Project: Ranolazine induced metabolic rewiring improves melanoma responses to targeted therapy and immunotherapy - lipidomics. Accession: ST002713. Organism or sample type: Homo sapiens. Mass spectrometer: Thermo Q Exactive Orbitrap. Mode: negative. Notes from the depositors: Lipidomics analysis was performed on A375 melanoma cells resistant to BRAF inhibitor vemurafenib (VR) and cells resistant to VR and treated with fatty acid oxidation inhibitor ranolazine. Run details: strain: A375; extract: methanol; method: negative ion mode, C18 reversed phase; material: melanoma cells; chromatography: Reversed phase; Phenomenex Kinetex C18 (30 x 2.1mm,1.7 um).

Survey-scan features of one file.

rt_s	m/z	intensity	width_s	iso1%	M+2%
236	491.2512	4.4e4	55	-	-
236	531.2816	4.4e4	57	-	-
236	151.0757	4.2e4	62	-	-
236	455.2656	4.1e4	16	-	-
236	429.1772	4.0e4	10	-	-
236	341.2089	4.0e4	3	-	-
236	443.2657	4.0e4	59	-	-
236	261.1349	3.9e4	56	-	-
236	240.1608	3.7e4	29	-	-
236	197.0929	3.7e4	36	-	-
236	519.2817	3.7e4	28	-	-
236	447.2611	3.5e4	18	-	-
236	419.2664	3.4e4	3	-	-
236	421.2098	3.3e4	8	-	-
236	257.1034	1.5e5	91	-	-
236	345.1562	1.4e5	74	-	-
236	155.0706	1.3e5	108	-	-
236	157.0499	1.2e5	64	-	-
236	201.0766	1.2e5	64	-	-
236	201.1130	1.1e5	63	-	-
236	226.1449	1.1e5	64	-	-
236	273.0986	1.1e5	65	-	-
236	225.1133	9.1e4	78	-	-
236	153.0913	8.0e4	84	-	-
236	259.0827	6.9e4	62	-	-
236	173.0814	6.7e4	38	-	-
236	399.2033	6.7e4	74	-	-
236	269.1765	6.5e4	69	-	-
236	180.1026	6.4e4	43	-	-
236	239.0922	6.3e4	68	-	-
236	269.1401	6.3e4	69	-	-
236	269.1037	6.2e4	58	-	-
236	329.1250	6.2e4	58	-	-
236	291.1456	6.2e4	64	-	-
236	369.1927	6.0e4	67	-	-
236	471.2607	5.9e4	68	-	-
236	385.2241	5.8e4	64	-	-
236	197.0817	5.7e4	65	-	-
236	357.2291	5.6e4	58	-	-
236	239.1292	5.5e4	65	-	-
236	263.9505	5.4e4	16	-	-
236	215.1652	5.1e4	64	-	-
236	329.1977	5.0e4	56	-	-
236	255.1354	4.9e4	39	-	-
236	493.2670	4.7e4	58	-	-
236	297.1714	4.7e4	60	-	-
236	403.2347	4.7e4	63	-	-
236	301.2026	4.6e4	62	-	-
236	253.1813	4.6e4	62	-	-
236	137.0599	4.6e4	60	-	-
236	447.1352	4.5e4	58	-	-
236	239.1403	4.4e4	37	-	-
236	383.2449	4.3e4	54	-	-
236	286.2031	4.2e4	34	-	-
236	200.0926	4.2e4	62	-	-
236	407.1946	4.1e4	17	-	-
236	477.2345	4.1e4	58	-	-
236	399.1667	4.1e4	58	-	-
236	221.0671	4.0e4	20	-	-
236	385.1516	3.9e4	54	-	-
236	156.0659	3.9e4	33	-	-
236	151.0505	3.9e4	33	-	-
236	443.2434	3.8e4	4	-	-
236	250.1453	3.8e4	64	-	-
236	177.0916	3.7e4	49	-	-
236	463.2565	3.7e4	11	-	-
236	311.1147	3.7e4	21	-	-
236	196.0977	3.7e4	11	-	-
236	208.0979	3.6e4	22	-	-
236	138.0552	3.6e4	35	-	-
236	455.2293	3.5e4	8	-	-
237	373.1875	1.5e5	106	-	-
237	185.0815	1.2e5	90	-	-
237	313.1664	1.1e5	66	-	-
237	333.1563	1.1e5	67	-	-
237	403.1981	1.1e5	99	-	-
237	331.1406	1.1e5	100	-	-
237	227.0926	1.0e5	58	-	-
237	297.1535	9.9e4	59	-	-
237	283.1194	9.3e4	60	-	-
237	347.1719	8.8e4	63	-	-
237	357.1566	8.4e4	60	-	-
237	255.0879	8.4e4	62	-	-
237	299.1143	8.0e4	58	-	-
237	297.1350	7.2e4	68	-	-
237	172.0974	6.8e4	45	-	-
237	895.7555	6.7e4	2	-	-
237	443.2294	6.4e4	75	-	-
237	171.0657	6.3e4	66	-	-
237	170.0817	6.0e4	40	-	-
237	163.0870	5.6e4	42	-	-
237	373.1516	5.5e4	62	-	-
237	341.2704	5.4e4	60	-	-
237	290.9696	5.3e4	17	-	-
237	309.1742	5.2e4	59	-	-
237	313.2029	5.2e4	56	-	-
237	385.2605	4.9e4	55	-	-
237	359.1359	4.9e4	58	-	-
237	253.1086	4.8e4	62	-	-
237	247.1191	4.8e4	61	-	-
237	443.1933	4.7e4	59	-	-
237	369.2654	4.7e4	56	-	-
237	144.0658	4.6e4	38	-	-
237	233.1032	4.6e4	54	-	-
237	194.1184	4.5e4	39	-	-
237	353.1995	4.5e4	59	-	-
237	349.1877	4.4e4	59	-	-
237	229.0719	4.4e4	62	-	-
237	419.1938	4.4e4	58	-	-
237	503.2875	4.4e4	57	-	-
237	143.0341	4.4e4	61	-	-
237	355.2498	4.3e4	53	-	-
237	194.0491	4.2e4	21	-	-
237	198.0770	4.1e4	19	-	-
237	453.2355	4.1e4	14	-	-
237	425.3646	4.0e4	57	-	-
237	165.0663	4.0e4	37	-	-
237	505.2667	3.9e4	57	-	-
237	297.0987	3.9e4	54	-	-
237	189.0400	3.8e4	53	-	-
237	178.0981	3.8e4	37	-	-
237	301.0936	3.7e4	8	-	-
237	371.2448	3.6e4	4	-	-
237	393.2144	3.6e4	6	-	-
237	529.3023	3.6e4	2	-	-
237	179.0822	3.5e4	10	-	-
237	243.1241	1.6e5	88	-	-
237	285.2078	1.3e5	55	-	-
237	359.1720	1.3e5	103	-	-
237	921.7703	1.3e5	4	64	47
237	229.1083	1.3e5	61	-	-
237	255.1244	1.2e5	58	-	-
237	301.1299	1.1e5	59	-	-
237	225.9267	1.1e5	27	-	-
237	315.1819	1.1e5	66	-	-
237	371.1719	1.1e5	105	-	-
237	211.1338	1.0e5	116	-	-
237	389.1827	9.8e4	103	-	-
237	525.2509	9.7e4	68	-	-
237	169.0863	9.5e4	106	-	-
237	343.1406	9.2e4	75	-	-
237	285.1350	9.2e4	90	-	-
237	243.0877	8.9e4	65	-	-
237	387.1672	8.9e4	62	-	-
237	391.1987	8.8e4	57	-	-
237	407.2664	8.4e4	44	-	-
237	327.1456	8.4e4	108	-	-
237	341.1974	8.3e4	107	-	-
237	215.1288	8.3e4	27	-	-
237	313.1302	8.2e4	76	-	-
237	287.1507	8.1e4	66	-	-
237	257.1763	8.1e4	33	-	-
237	385.1877	8.1e4	80	-	-
237	285.1715	7.9e4	60	-	-
237	433.2090	7.6e4	60	-	-
237	467.2873	7.3e4	57	-	-
237	445.2090	7.2e4	69	-	-
237	459.2242	7.0e4	67	-	-
237	139.0755	6.9e4	68	-	-
237	341.1614	6.4e4	69	-	-
237	285.0986	6.3e4	66	-	-
237	389.2192	6.2e4	70	-	-
237	317.1975	6.0e4	68	-	-
237	311.2235	6.0e4	64	-	-
237	327.2185	6.0e4	61	-	-
237	245.1398	5.9e4	65	-	-
237	457.2452	5.8e4	67	-	-
237	405.2140	5.8e4	66	-	-
237	417.1773	5.7e4	63	-	-
237	413.1825	5.7e4	63	-	-
237	379.1985	5.5e4	61	-	-
237	197.1180	5.2e4	66	-	-
237	169.0500	5.2e4	61	-	-
237	489.2348	5.2e4	60	-	-
237	397.2241	5.1e4	62	-	-
237	355.2135	5.0e4	57	-	-
237	242.1401	5.0e4	37	-	-
237	255.1608	4.9e4	65	-	-
237	329.1762	4.6e4	10	-	-
237	189.1129	4.6e4	30	-	-
237	485.2402	4.6e4	16	-	-
237	533.3528	4.5e4	48	-	-
237	501.2350	4.5e4	12	-	-
237	421.1874	4.5e4	9	-	-
237	271.0831	4.4e4	60	-	-
237	441.2502	4.4e4	60	-	-
237	437.2407	4.3e4	56	-	-
237	545.2973	4.3e4	10	-	-
237	253.1452	4.3e4	61	-	-
237	339.1457	4.2e4	57	-	-
237	183.0658	4.2e4	60	-	-
237	199.0610	4.2e4	59	-	-
237	507.2822	4.1e4	46	-	-
237	397.1876	4.0e4	55	-	-
237	441.2867	3.9e4	4	-	-
237	413.2552	3.9e4	55	-	-
237	225.1496	3.9e4	55	-	-
237	236.9716	3.9e4	7	-	-
237	257.2127	3.9e4	52	-	-
237	353.3071	3.8e4	20	-	-
